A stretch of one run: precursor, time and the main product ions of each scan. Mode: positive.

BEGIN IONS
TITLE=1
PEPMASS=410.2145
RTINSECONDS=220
86.0883 40
120.0695 100
129.0904 24
130.0419 9
130.0742 26
136.0626 15
137.0950 12
147.0990 18
155.1030 12
156.0868 12
191.1007 10
197.1103 10
199.1619 35
201.1050 100
202.1071 13
218.1298 57
229.0978 39
230.1004 9
233.1430 11
342.1655 11
365.1819 23
376.1500 12
END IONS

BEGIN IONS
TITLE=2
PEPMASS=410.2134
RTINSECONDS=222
84.0365 17
86.0883 38
116.0596 23
120.0692 100
129.0909 52
130.0737 21
136.0624 26
147.0975 28
159.0802 22
179.0692 15
183.1328 40
185.1477 17
191.1024 14
196.0440 45
201.1059 54
210.0797 15
211.0922 14
218.1292 21
229.0975 33
238.0970 18
266.0889 34
351.1681 27
END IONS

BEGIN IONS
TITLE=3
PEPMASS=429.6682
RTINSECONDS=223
86.0893 47
116.0599 29
120.0706 28
129.0908 55
130.0542 37
134.0854 29
153.0553 40
155.0647 39
171.0621 35
171.1001 30
188.0915 32
189.0866 29
209.1446 47
243.1235 33
251.1176 42
258.0938 32
268.1271 39
281.1346 68
301.1284 100
328.6501 31
337.1437 69
358.1389 30
END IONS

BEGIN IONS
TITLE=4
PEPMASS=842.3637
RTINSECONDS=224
84.0695 8
86.0888 8
120.0705 8
127.0743 8
129.0911 22
133.0496 7
143.1051 7
147.0635 10
155.0694 9
173.1160 7
201.1082 8
224.1066 13
226.0612 7
226.0990 7
230.1284 8
244.1116 10
245.0921 13
328.1124 8
745.3350 8
746.3289 8
840.3777 7
842.3647 100
END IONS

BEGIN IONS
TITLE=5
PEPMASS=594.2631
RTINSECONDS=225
115.0772 60
120.0712 20
129.0924 28
150.0453 34
173.1152 21
181.0834 76
183.1353 27
195.0992 18
198.1093 30
209.0758 91
211.1271 24
226.1000 100
249.1068 23
278.1299 50
296.1367 39
306.1185 20
323.1444 34
395.1980 21
406.1746 34
434.1691 45
436.2215 27
544.2380 32
END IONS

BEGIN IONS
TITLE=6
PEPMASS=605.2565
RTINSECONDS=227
84.0746 28
110.0626 26
115.0777 64
120.0716 79
129.0926 97
136.0683 28
150.0476 50
171.0646 35
181.0843 63
185.1554 26
187.0910 25
189.0708 26
201.1112 31
209.0770 100
226.1029 74
263.1268 25
278.1240 31
286.1161 25
434.1620 39
456.1490 33
544.2435 50
566.2217 81
END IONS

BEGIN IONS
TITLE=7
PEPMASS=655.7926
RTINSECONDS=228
84.0747 21
86.0905 20
120.0719 38
129.0933 56
143.1060 9
166.0747 30
195.0991 9
199.1309 13
199.1673 32
201.1095 12
217.0673 10
226.1005 16
227.1591 24
249.1087 10
260.1268 10
263.1219 47
264.1255 9
267.1166 20
342.1788 13
360.1678 100
361.1703 30
423.0534 9
END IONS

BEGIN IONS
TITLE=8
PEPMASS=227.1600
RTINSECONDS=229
86.0907 62
95.0403 13
98.0880 14
113.0253 22
114.0358 14
114.0829 43
126.0818 11
137.1206 17
139.0585 9
142.1131 9
154.1480 67
155.1524 12
167.0658 10
181.0922 8
182.0723 100
182.1422 17
183.0755 25
184.0792 18
199.1679 17
210.0910 11
225.1237 32
227.1608 12
END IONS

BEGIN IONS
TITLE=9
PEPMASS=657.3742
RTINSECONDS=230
120.0770 7
129.0985 13
136.0716 4
166.0816 3
169.1273 7
171.0686 4
171.1441 20
181.0902 4
186.1169 4
195.1078 5
197.1234 4
199.1372 19
199.1747 4
201.1161 3
226.1094 6
263.1301 42
264.1331 6
360.1799 100
361.1830 20
362.1907 4
395.2475 3
459.2440 5
END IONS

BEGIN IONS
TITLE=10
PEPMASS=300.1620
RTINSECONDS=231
84.0781 12
103.0510 10
104.0564 6
110.0661 6
120.0812 6
122.0552 5
126.0879 14
130.0612 100
131.0641 24
132.0779 10
137.0946 5
143.1156 6
159.0861 12
166.0459 7
170.0572 13
172.0195 5
185.0627 5
194.8829 5
239.0216 5
239.9288 5
283.0526 7
296.1553 6
END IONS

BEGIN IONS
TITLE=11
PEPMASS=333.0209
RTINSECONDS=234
60.9730 9
84.0726 11
86.0834 14
108.0291 12
120.0639 32
121.0693 10
139.9986 9
146.1398 12
148.0661 10
156.0578 18
165.0398 9
170.0467 9
193.9988 9
219.7495 10
221.0686 13
246.0790 11
260.0753 10
263.0453 10
288.1222 10
328.1580 10
331.1676 28
333.0188 100
END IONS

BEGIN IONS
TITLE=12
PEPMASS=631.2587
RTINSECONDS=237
110.0566 3
120.0633 2
129.0846 6
169.0717 2
217.0560 1
306.0653 3
311.0380 2
333.0206 3
350.1599 2
373.1352 4
401.1331 2
419.1343 14
420.1357 4
463.2281 2
472.1901 8
473.1931 3
500.1798 3
517.2062 2
518.1888 37
519.1906 11
520.1953 2
631.2575 100
END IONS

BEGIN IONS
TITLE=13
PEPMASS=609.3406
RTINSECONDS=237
84.0771 5
86.0931 4
102.0536 4
110.0660 5
115.0834 4
120.0759 12
129.0966 11
143.1151 4
183.0680 5
183.1429 33
184.1478 7
211.1361 5
238.1093 6
266.1053 56
267.1068 8
333.0516 6
351.1912 100
352.1932 20
379.1855 23
380.1868 10
450.2600 10
478.2506 13
END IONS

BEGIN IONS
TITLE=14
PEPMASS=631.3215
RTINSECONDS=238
84.0769 14
86.0942 17
110.0668 10
115.0832 12
120.0759 25
127.0804 8
129.0975 49
130.0991 9
136.0728 17
155.0762 12
183.1411 10
187.0656 9
199.1731 9
201.1171 10
227.1655 8
263.1313 9
333.0534 11
375.1570 8
419.1815 14
518.2413 60
519.2462 18
631.3232 100
END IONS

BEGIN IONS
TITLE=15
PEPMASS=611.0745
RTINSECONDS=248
84.0430 29
102.0530 42
103.0519 26
110.0697 21
120.0796 99
129.1012 100
130.0515 30
131.1065 23
136.0739 32
148.0593 39
173.1291 44
175.0894 31
183.1133 20
183.1492 20
201.1252 29
224.1788 21
229.1497 26
240.1331 26
286.1396 27
317.1233 91
318.1295 25
399.1992 20
END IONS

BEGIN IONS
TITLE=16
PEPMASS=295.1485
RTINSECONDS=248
85.0404 4
91.0565 6
93.0690 2
103.0559 19
105.0722 4
113.0354 17
118.0669 3
119.0760 2
120.0822 100
121.0861 14
130.0662 15
131.0752 6
144.0826 7
158.0620 4
182.0641 3
193.1043 2
204.0970 3
205.1039 6
222.1306 16
223.1323 4
267.1527 3
295.1448 2
END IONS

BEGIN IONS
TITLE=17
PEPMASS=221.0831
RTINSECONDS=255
78.0377 5
109.0149 37
111.0084 6
117.0601 11
124.0246 6
134.0142 5
135.0208 6
136.0279 41
137.0253 5
148.0270 4
150.0430 46
151.0414 6
152.0379 7
161.0326 6
175.0391 15
177.0547 100
178.0580 13
179.0519 5
203.0719 5
207.0750 4
219.0656 6
221.0831 67
END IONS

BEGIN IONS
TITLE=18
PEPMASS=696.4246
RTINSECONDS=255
84.0826 9
86.0985 9
110.0752 8
120.0849 21
126.0595 11
129.1065 30
136.0785 11
166.0928 8
195.1215 10
197.1392 9
211.1508 7
216.1455 8
263.1483 67
264.1523 19
296.2085 12
308.2077 9
360.2051 100
361.2068 38
409.2556 12
537.3293 10
639.3727 12
693.4170 11
END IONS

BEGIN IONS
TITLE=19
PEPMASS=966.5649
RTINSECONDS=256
263.1493 10
360.2062 100
361.2086 18
362.2109 2
381.2282 3
409.2241 11
410.2262 3
459.2766 3
480.2996 4
508.2952 17
509.2986 5
607.3676 8
608.3708 2
END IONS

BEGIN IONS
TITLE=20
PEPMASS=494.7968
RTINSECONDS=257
120.0897 56
129.1124 32
140.0820 16
169.1459 100
170.1496 14
185.1057 18
188.0834 17
197.1439 25
235.1263 16
263.1596 35
285.1430 29
310.1619 40
334.1971 24
360.2199 28
381.2427 34
382.2039 44
383.2096 19
409.2407 36
433.2736 16
458.2632 14
481.2808 31
482.2809 14
END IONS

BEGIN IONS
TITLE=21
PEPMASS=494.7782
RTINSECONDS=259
84.0479 42
84.0830 45
120.0857 65
129.1074 94
140.0747 26
169.1401 91
183.1578 37
188.0772 29
201.1321 23
263.1503 44
292.1410 28
301.1244 33
310.1528 36
334.1826 26
360.2042 45
382.1883 100
383.1897 20
409.2236 32
433.2598 23
458.2455 21
481.2588 57
482.2636 49
END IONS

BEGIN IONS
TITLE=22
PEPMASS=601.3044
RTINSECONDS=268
120.0769 58
127.0801 30
129.0969 59
130.0604 26
141.0972 20
152.1420 19
159.0879 48
166.0804 42
169.0910 50
170.0568 19
184.1049 22
186.1174 100
187.0795 20
195.0769 19
200.1359 20
230.0694 20
231.1043 23
255.1401 36
272.1671 51
277.1073 24
296.1309 19
329.1144 24
END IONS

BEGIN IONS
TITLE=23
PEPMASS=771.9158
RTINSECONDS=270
86.0953 61
87.0530 64
98.0626 64
115.0875 61
129.1024 100
136.0786 81
155.0820 78
177.1052 60
183.1133 69
183.1481 94
199.0695 59
201.1255 73
219.1120 82
228.1332 57
251.0994 70
356.1154 61
636.8274 63
666.8305 63
693.3611 61
693.8651 61
696.3491 57
771.9163 81
END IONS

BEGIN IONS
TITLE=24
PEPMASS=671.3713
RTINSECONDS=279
86.0580 2
86.0972 4
105.0690 3
117.0685 4
129.0652 2
129.1015 10
147.1114 4
157.1339 7
158.1368 2
197.1302 3
201.1242 3
215.1377 3
226.1549 8
229.1162 3
233.1327 12
234.1371 3
260.1989 3
278.1903 100
279.1933 31
280.1991 3
371.2320 2
440.2195 3
END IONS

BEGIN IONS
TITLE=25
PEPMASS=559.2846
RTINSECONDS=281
120.0812 61
129.1013 34
323.1655 17
384.1961 16
396.7033 33
407.6942 21
408.1950 19
420.7100 18
429.2104 45
429.7110 25
453.2385 19
457.7218 33
458.2258 30
479.7376 18
480.2372 25
480.7290 27
481.2311 30
502.7386 100
503.2416 39
503.7451 17
537.2715 19
559.2812 58
END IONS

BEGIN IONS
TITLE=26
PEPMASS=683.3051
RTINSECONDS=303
84.0823 25
120.0784 20
129.1036 61
136.0752 17
155.0795 23
170.1156 17
293.1291 21
307.1415 22
321.1552 20
353.1458 66
365.1513 17
367.1651 16
396.0953 16
472.2163 25
473.2179 16
474.2218 16
504.2118 34
516.2081 34
518.2198 45
530.2278 46
531.2181 16
683.2999 100
END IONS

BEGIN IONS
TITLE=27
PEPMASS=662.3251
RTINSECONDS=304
86.0967 4
120.0828 4
129.0977 5
136.0755 4
164.0714 16
166.0861 7
171.1172 4
180.1013 10
181.1069 7
329.1498 19
330.1530 5
331.1649 54
332.1687 15
343.1653 100
344.1691 27
482.2244 8
494.2265 30
495.2326 10
496.2403 17
508.2449 16
509.2430 5
662.3296 7
END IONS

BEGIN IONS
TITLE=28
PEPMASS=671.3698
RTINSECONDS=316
84.0821 23
86.0950 21
129.1022 100
147.1127 25
157.1348 37
158.1346 19
171.1106 20
173.1259 30
195.1119 23
197.1288 24
201.1230 35
212.1038 24
215.1386 21
226.1525 37
231.1232 32
240.1290 20
243.1376 20
259.0877 27
260.1964 34
300.1437 20
484.2411 22
656.3437 21
END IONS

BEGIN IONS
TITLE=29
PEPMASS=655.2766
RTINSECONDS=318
84.0485 6
86.0962 6
95.0562 8
101.0720 6
120.0829 10
129.1032 19
129.1403 6
136.0747 7
143.1005 7
157.0985 9
173.1291 7
201.1208 15
226.1121 8
294.1586 6
315.1635 8
316.1472 8
462.1142 7
476.9316 6
551.7908 6
569.2133 6
583.2474 6
655.2737 100
END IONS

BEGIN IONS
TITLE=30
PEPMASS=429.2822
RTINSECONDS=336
48.0044 4
107.0823 5
112.1142 5
133.0663 10
141.0982 5
159.0256 4
178.0646 4
195.1132 5
200.1181 4
236.8845 5
237.9290 5
284.1835 5
294.9026 5
320.8411 4
334.1616 6
354.8819 5
367.8929 5
369.3201 4
387.2336 9
389.2515 5
407.8567 5
429.2812 100
END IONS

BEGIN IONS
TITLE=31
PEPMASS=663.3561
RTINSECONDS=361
110.1046 10
129.1027 17
186.1251 10
257.0778 9
295.1722 10
343.1263 18
344.1290 11
360.2383 9
372.3544 10
391.1966 10
397.1443 10
461.7214 10
473.7203 12
493.2803 10
504.7997 11
562.7911 11
569.7828 11
577.1664 10
579.2841 9
595.2810 10
622.0258 11
663.3563 100
END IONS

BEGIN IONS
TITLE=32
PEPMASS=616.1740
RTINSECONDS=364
86.0938 13
95.0757 15
105.0717 14
111.0685 13
121.0846 12
129.0986 16
138.0546 17
201.0991 12
300.1414 13
314.1819 11
321.8997 12
328.2328 11
438.5395 13
490.6969 12
512.1651 12
529.2297 13
543.1494 12
555.1736 13
557.1604 56
558.1583 15
614.1743 21
616.1761 100
END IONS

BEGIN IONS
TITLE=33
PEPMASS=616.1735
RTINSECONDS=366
138.0545 8
217.1008 9
272.1325 10
282.1563 9
318.9034 8
343.1299 11
357.2038 9
361.3675 8
365.3805 9
374.0264 10
375.1691 9
401.2036 8
410.1604 11
475.7390 9
482.4223 9
504.8089 9
538.4016 10
539.4077 9
555.7162 10
557.1638 37
558.1627 21
616.1741 100
END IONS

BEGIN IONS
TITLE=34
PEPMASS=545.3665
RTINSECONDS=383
110.0714 9
120.0813 8
127.0549 8
149.1330 9
229.2011 8
245.0746 8
263.1247 11
270.1458 10
292.0287 8
320.2597 13
381.8564 8
405.1444 8
453.5231 9
469.7918 9
472.7134 8
483.3207 10
490.7851 9
503.3137 8
519.7921 8
539.2003 8
543.3165 10
545.3658 100
END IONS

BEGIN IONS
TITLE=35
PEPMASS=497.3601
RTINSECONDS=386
86.1042 10
109.0270 12
158.9605 10
168.1040 11
205.0985 10
215.1781 14
217.0367 10
222.1832 10
240.1423 18
248.0683 10
258.1089 15
266.1323 10
301.1938 10
319.1205 10
319.1808 10
323.0137 11
332.1995 11
340.9376 10
347.2167 11
398.0092 10
413.1658 11
497.3602 100
END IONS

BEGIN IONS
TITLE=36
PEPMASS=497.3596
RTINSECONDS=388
86.0950 14
121.1030 16
139.0843 14
147.0804 13
147.1166 22
199.1521 13
201.1715 13
203.0509 22
235.1196 14
271.0680 13
292.0865 13
296.3179 15
315.1130 14
317.2041 14
342.1093 13
353.7036 13
369.2173 15
379.8507 15
389.8536 13
472.8345 15
495.2703 90
497.3580 100
END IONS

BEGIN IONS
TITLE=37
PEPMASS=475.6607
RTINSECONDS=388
136.0621 100
137.0653 29
154.9410 17
205.0859 92
205.9677 13
206.0912 15
218.0805 13
242.2504 16
257.0075 42
328.9890 19
331.2113 23
351.1315 21
369.1436 24
379.0376 29
387.1539 36
397.3125 14
405.1610 65
409.1934 17
418.0003 14
423.1689 37
428.1749 14
463.2269 15
END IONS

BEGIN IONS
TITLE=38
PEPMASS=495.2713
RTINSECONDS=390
120.0789 4
127.0548 4
145.0789 4
194.9995 4
221.1885 4
223.9704 4
225.2264 4
230.0324 4
247.0890 4
290.1259 4
299.2027 4
299.2585 6
301.0107 4
314.8412 4
320.9517 4
327.1568 5
391.3503 4
411.2161 4
427.8278 4
437.1876 4
477.2620 4
495.2720 100
END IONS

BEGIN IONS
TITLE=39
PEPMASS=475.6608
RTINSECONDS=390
95.0563 8
107.0844 8
131.0429 9
136.0619 100
137.0660 9
165.0537 9
205.0859 82
206.0932 8
238.9999 15
257.0080 16
278.9765 8
329.2093 13
336.9735 10
341.2383 10
351.1299 10
369.1502 9
379.0356 13
387.1541 22
391.1779 9
397.0519 11
405.1609 26
423.1736 11
END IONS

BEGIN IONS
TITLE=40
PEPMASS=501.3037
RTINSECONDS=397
86.0950 1
130.9998 1
147.0275 1
173.0028 1
187.7808 1
191.0475 1
196.0393 1
219.0183 1
229.0779 1
250.0919 1
261.1464 16
262.1526 4
263.1587 1
263.1993 1
268.1436 1
279.1552 1
293.0552 1
317.1937 2
337.8723 1
426.7763 1
498.2831 1
501.3032 100
END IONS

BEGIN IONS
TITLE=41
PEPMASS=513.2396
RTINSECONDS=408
84.0823 11
127.0415 9
143.0057 9
155.0772 11
156.9619 9
195.0857 9
200.1016 9
233.0737 9
243.1211 13
263.0462 12
281.0601 17
283.0550 10
318.1729 10
343.8434 9
370.0545 10
384.2377 9
413.1658 9
424.2092 10
436.7184 12
455.2134 18
477.2625 9
513.2347 100
END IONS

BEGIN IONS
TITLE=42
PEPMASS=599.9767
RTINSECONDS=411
130.0618 15
144.0806 15
163.0285 18
183.1031 23
233.0681 17
251.0798 15
320.2583 17
321.2693 16
375.2008 20
407.2068 15
415.2011 16
527.2661 16
548.3611 16
548.4355 18
551.3281 21
552.3362 19
554.2797 27
565.9962 43
566.3327 32
566.9989 36
597.9713 20
599.9762 100
END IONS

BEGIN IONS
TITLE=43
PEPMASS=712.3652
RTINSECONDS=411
102.0668 6
133.0854 6
209.1124 6
210.1169 9
247.2053 8
291.2279 7
299.2500 7
320.2564 8
365.0356 6
366.1379 7
407.1979 8
516.2366 6
652.8966 6
661.3947 35
661.8972 24
662.3966 14
662.8862 15
669.3463 7
683.7440 10
709.3566 15
710.3527 8
712.3616 100
END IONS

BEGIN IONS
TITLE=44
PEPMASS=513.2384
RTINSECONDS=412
136.0647 6
163.0343 6
175.1036 6
176.9789 7
184.9719 6
205.1868 6
218.1011 7
253.0748 6
263.0461 11
265.1246 6
331.2292 6
333.1604 6
337.2075 9
349.1833 6
374.2538 6
387.8663 7
443.6586 6
455.2156 7
457.3033 14
490.8780 6
495.2595 7
513.2382 100
END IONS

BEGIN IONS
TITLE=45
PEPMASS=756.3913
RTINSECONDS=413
136.0646 15
153.0687 9
259.1127 7
260.0768 7
263.1442 7
323.3497 8
370.1884 7
507.7752 7
513.2350 11
517.9450 7
684.5035 7
690.8405 9
698.0772 7
698.3808 10
705.3442 7
705.4224 30
705.9226 28
706.4203 15
708.6901 8
713.1068 9
753.8822 11
756.3898 100
END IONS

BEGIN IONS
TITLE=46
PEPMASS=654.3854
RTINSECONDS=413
89.0590 16
133.0864 22
144.0761 13
149.0950 12
177.1119 14
210.1157 16
247.2082 14
287.1483 9
407.1963 13
451.2299 9
507.2728 10
539.2880 9
610.0270 11
611.0245 11
617.3653 10
617.8622 10
624.6866 15
625.0361 18
625.3596 12
629.6536 10
652.0486 11
654.3809 100
END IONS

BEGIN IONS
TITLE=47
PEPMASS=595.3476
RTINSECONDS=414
89.0589 12
102.0661 14
121.0613 9
131.0633 9
133.0825 19
166.0881 9
175.1112 9
199.0950 11
227.1278 10
247.2031 23
341.1940 9
407.2066 13
451.2325 12
495.2586 11
552.3157 11
565.9979 11
566.3346 15
581.8325 8
592.3760 11
593.3416 12
593.6758 35
595.3465 100
END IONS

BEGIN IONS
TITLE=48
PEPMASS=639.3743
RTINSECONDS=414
89.0574 4
121.0620 4
124.0816 4
133.0861 6
144.0804 9
175.0954 4
210.1162 4
221.1378 4
291.2352 4
320.2610 4
407.2014 3
449.2317 3
451.2270 5
495.2477 6
561.3979 3
595.3444 11
595.6674 4
610.0237 4
637.3760 5
637.4343 3
637.7028 7
639.3722 100
END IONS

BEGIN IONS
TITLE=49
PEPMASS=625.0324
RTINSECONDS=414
129.1021 5
133.0861 11
144.0738 5
177.1132 5
199.0939 5
247.2070 6
352.9494 5
393.9740 9
407.2064 8
415.9768 6
451.2256 6
455.9823 5
457.9789 5
477.9915 11
540.0056 18
541.0065 5
558.0132 7
622.0281 100
622.6896 8
623.0291 46
623.3641 10
625.0314 70
END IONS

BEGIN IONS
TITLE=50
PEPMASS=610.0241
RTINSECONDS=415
89.0590 4
102.0665 7
133.0880 5
145.0228 3
166.0896 4
177.1120 6
199.0900 4
203.1131 5
207.0580 3
247.2042 8
248.2156 3
291.2314 5
363.1686 4
407.2061 4
451.2318 6
495.2548 5
566.3318 4
572.3175 3
581.3520 5
608.0171 8
608.3490 6
610.0198 100
END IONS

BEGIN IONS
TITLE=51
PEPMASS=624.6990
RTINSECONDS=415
121.0649 3
133.0839 4
168.1091 2
177.1140 4
188.1031 2
331.9527 3
351.9571 3
393.9702 3
413.9732 5
415.9689 3
451.2319 3
455.9866 6
475.9977 3
477.9903 5
540.0078 13
540.9995 5
558.0165 4
580.6736 3
622.0281 100
622.6938 2
623.0295 21
624.6953 60
END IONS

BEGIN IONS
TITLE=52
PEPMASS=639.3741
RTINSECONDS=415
89.0577 5
133.0874 9
134.0886 4
144.0767 10
155.0687 4
165.0922 4
177.1137 5
188.1030 4
199.0969 5
233.0716 7
247.2059 7
363.1751 5
407.1981 6
495.2542 6
595.3481 7
595.6815 7
596.0076 9
601.3383 4
637.0596 5
637.3733 7
637.6983 6
639.3723 100
END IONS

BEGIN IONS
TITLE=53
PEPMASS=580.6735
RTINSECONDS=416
89.0600 4
102.0660 3
121.0649 9
124.0782 3
133.0870 5
144.0791 3
147.0808 5
177.1141 5
277.0970 3
291.2296 4
301.1639 3
407.2053 8
451.2317 5
536.9810 4
537.2491 3
537.3099 5
542.3019 3
551.3130 5
551.6540 3
578.6679 8
579.0005 9
580.6703 100
END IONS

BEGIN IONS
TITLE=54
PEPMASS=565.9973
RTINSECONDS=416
89.0594 6
121.0652 9
133.0860 12
147.0798 6
165.0913 4
177.1115 4
199.0926 5
207.0550 5
233.0683 4
247.2038 8
254.1399 4
271.1507 4
315.1850 4
407.2018 7
452.2341 4
495.2550 5
516.9361 4
521.9696 4
529.2962 4
563.9891 12
564.3223 11
565.9954 100
END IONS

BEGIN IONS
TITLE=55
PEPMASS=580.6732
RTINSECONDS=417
89.0603 4
121.0656 7
122.0631 5
124.0803 7
133.0859 6
144.0771 5
147.0807 4
189.0393 4
199.0979 6
210.1151 6
247.2082 6
248.2069 4
277.0993 4
291.2273 5
393.2055 5
407.2058 6
451.2294 9
495.2604 5
539.2828 6
578.6624 9
578.9983 8
580.6722 100
END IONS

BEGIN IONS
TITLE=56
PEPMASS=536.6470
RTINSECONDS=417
89.0586 8
121.0644 11
133.0867 5
149.1270 5
177.1112 10
178.0994 6
211.1061 6
222.9081 5
232.1296 5
233.0713 7
247.2026 6
251.0807 7
291.2303 11
363.1789 5
375.1957 5
407.2050 11
451.2295 15
477.2629 8
495.2539 6
534.6389 15
534.9750 13
536.6455 100
END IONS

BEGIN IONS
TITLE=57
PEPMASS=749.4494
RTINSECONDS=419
89.0589 2
102.0679 2
124.0787 2
133.0846 4
144.0750 3
147.0799 2
165.0936 2
177.1119 4
211.1313 1
247.2035 4
289.1865 1
291.2333 2
407.2081 1
451.2289 2
472.3543 1
477.2509 2
495.2673 2
683.4021 1
683.9036 1
712.8652 1
746.4218 1
749.4473 100
END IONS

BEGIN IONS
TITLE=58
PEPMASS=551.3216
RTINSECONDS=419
80.0548 8
102.0674 8
133.0875 13
144.0763 10
150.0728 9
177.1134 10
233.0683 10
262.1225 10
287.1447 8
291.2238 10
301.1376 10
301.3486 8
347.1696 13
375.1992 10
407.2045 13
408.1987 10
451.2253 13
513.2335 14
539.2751 8
548.8160 8
549.6499 15
551.3229 100
END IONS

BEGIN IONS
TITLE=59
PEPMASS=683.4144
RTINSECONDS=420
89.0621 2
121.0622 2
124.0826 1
133.0867 2
147.0813 1
155.1056 1
165.0907 2
175.1076 1
177.1157 2
199.0979 1
211.1191 1
221.1435 1
247.2072 2
248.2119 1
291.2354 3
301.1429 1
451.2293 1
479.2567 1
617.3671 2
618.3843 1
680.9017 1
683.4120 100
END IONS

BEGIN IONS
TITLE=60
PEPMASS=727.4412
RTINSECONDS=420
120.0840 2
121.0658 2
133.0873 3
144.0808 3
165.0861 2
247.2079 3
291.2383 3
292.2359 3
301.1461 2
447.2895 4
448.2940 2
451.2303 2
495.2584 2
496.2636 2
661.4062 3
661.9021 4
662.4280 2
669.3835 2
669.8824 2
690.4369 2
725.7410 2
727.4384 100
END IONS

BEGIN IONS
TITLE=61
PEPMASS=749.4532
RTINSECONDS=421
133.0632 3
133.0856 4
144.0855 3
147.0815 3
149.0922 4
165.0926 4
173.0980 3
174.0749 3
177.1111 8
195.0025 6
247.2117 6
248.2098 4
291.2351 5
451.2237 3
472.3552 4
473.3576 3
551.3232 3
683.4099 10
683.9133 9
713.3986 4
747.4504 3
749.4493 100
END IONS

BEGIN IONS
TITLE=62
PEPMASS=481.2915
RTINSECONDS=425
125.0972 7
129.1021 6
136.0591 7
187.9958 6
244.1976 7
252.0603 6
255.0771 6
283.1022 7
291.1900 10
299.9045 7
307.0975 6
307.1846 6
315.1728 6
331.2263 15
332.2332 11
344.2173 7
379.3044 7
381.6581 7
437.1335 6
451.1975 10
479.3012 8
481.2910 100
END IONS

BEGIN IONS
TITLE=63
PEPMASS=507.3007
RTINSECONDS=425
49.9930 72
91.0524 89
121.1051 80
144.0965 75
177.1154 76
195.0022 74
201.1234 72
215.0931 99
219.2061 92
223.1240 75
227.0631 100
251.1648 75
265.1405 81
273.0581 84
302.1706 77
333.1056 77
341.8591 81
364.1315 82
399.3900 82
441.2620 90
455.3239 98
505.3362 80
END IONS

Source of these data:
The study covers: Staphylococcus aureus, Staphylococcus haemolyticus, Acinetobacter pittii, Pantoea conspicua
MS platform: maXis
Study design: Bacterial isolates from the International Space Station were extracted with 50% methanol and profiled by C18 LC-MS/MS in positive mode. The study pairs metabolomic data with metagenomes of each isolate. Runs include isolate samples, solvent and resuspension buffer blanks.
Preparation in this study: 50% MeOH extraction of bacterial isolates; C18 reversed-phase UHPLC, Bruker maXis Impact QTOF, positive mode LC-MS/MS, 5 uL injection.
This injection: extract: 50% methanol; material: bacterial isolate extract; method: C18 reversed phase, positive mode, maXis Impact
Project: Metabolome vs Metagenome Project
